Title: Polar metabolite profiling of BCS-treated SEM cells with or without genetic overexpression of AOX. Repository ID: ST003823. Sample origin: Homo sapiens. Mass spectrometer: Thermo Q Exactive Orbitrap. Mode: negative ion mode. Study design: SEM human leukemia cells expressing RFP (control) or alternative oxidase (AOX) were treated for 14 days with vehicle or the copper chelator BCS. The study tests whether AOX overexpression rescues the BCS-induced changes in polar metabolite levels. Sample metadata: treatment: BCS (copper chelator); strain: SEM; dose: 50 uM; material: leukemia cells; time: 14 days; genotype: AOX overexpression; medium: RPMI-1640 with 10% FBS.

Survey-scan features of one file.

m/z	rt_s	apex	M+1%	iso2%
567.050	494	1.5e5	-	-
181.072	494	1.3e5	-	-
319.995	494	1.2e5	-	-
145.003	494	9.7e4	-	-
638.998	494	8.1e4	-	-
437.071	494	5.1e4	-	-
239.004	495	2.8e5	-	-
112.988	495	1.1e6	6	-
249.025	495	9.1e5	-	-
309.046	495	7.4e5	12	-
228.009	495	5.6e5	-	-
281.051	495	4.7e5	-	-
212.002	495	4.3e5	-	-
152.996	495	1.8e5	-	-
323.043	495	1.8e5	-	-
211.986	495	1.6e5	-	-
334.058	495	1.5e5	-	-
808.122	495	1.5e5	-	-
351.038	495	1.1e5	-	-
343.052	495	1.1e5	-	-
403.556	495	1.1e5	-	-
307.989	495	1.1e5	-	-
277.056	495	1.0e5	-	-
210.034	495	9.8e4	-	-
175.013	495	9.8e4	-	-
356.999	495	9.5e4	-	-
229.959	495	9.5e4	-	-
219.045	495	9.2e4	-	-
238.007	495	9.1e4	-	-
146.867	495	7.6e4	-	-
243.009	495	7.4e4	-	-
172.025	495	7.3e4	-	-
322.046	495	6.5e4	-	-
230.986	495	5.5e4	-	-
319.048	495	5.3e4	-	-
289.037	497	4.0e5	13	-
105.019	497	1.1e6	-	-
174.041	497	4.0e5	-	-
130.889	497	1.4e5	-	-
288.041	497	9.5e4	-	-
210.990	497	8.1e4	-	-
513.025	497	8.0e4	-	-
291.008	497	7.4e4	-	-
316.036	497	6.2e4	-	-
466.011	497	5.6e4	-	-
311.062	497	5.6e4	-	-
305.032	497	5.3e4	-	-
196.986	498	8.1e5	-	-
92.928	498	5.6e5	-	-
244.023	498	4.6e5	-	-
94.925	498	3.7e5	-	-
246.057	498	2.7e5	-	-
245.007	498	2.4e5	-	-
198.983	498	2.3e5	-	-
317.032	498	1.9e5	-	-
294.994	498	1.8e5	-	-
222.992	498	1.7e5	-	-
88.040	498	1.6e5	-	-
344.031	498	1.4e5	-	-
178.975	498	1.4e5	-	-
214.012	498	1.2e5	-	-
250.029	498	1.1e5	-	-
88.012	498	1.1e5	-	-
244.985	498	9.8e4	-	-
381.085	498	9.4e4	-	-
248.054	498	9.1e4	-	-
333.027	498	8.7e4	-	-
346.030	498	8.4e4	-	-
247.004	498	8.2e4	-	-
134.865	498	7.9e4	-	-
339.047	498	7.4e4	-	-
108.902	498	6.9e4	-	-
327.017	498	6.6e4	-	-
310.998	498	6.2e4	-	-
320.034	498	5.8e4	-	-
293.997	498	5.8e4	-	-
182.988	500	7.7e5	-	-
179.056	500	3.2e5	-	-
392.036	500	2.1e5	-	-
371.047	500	1.9e5	-	-
160.025	500	1.0e5	-	-
299.022	500	1.0e5	-	-
86.001	500	9.3e4	-	-
131.024	500	8.5e4	-	-
280.983	500	7.9e4	-	-
275.041	500	7.4e4	-	-
317.014	500	7.3e4	-	-
438.968	500	6.9e4	-	-
405.047	500	6.0e4	-	-
243.974	500	5.8e4	-	-
251.004	500	5.7e4	-	-
375.999	500	5.6e4	-	-
293.052	500	5.3e4	-	-
145.062	501	6.6e5	-	-
345.027	501	6.1e5	-	-
144.969	501	5.1e5	-	-
390.036	501	4.2e5	-	-
379.033	501	3.4e5	22	-
319.031	501	2.9e5	-	-
158.993	501	2.2e5	-	-
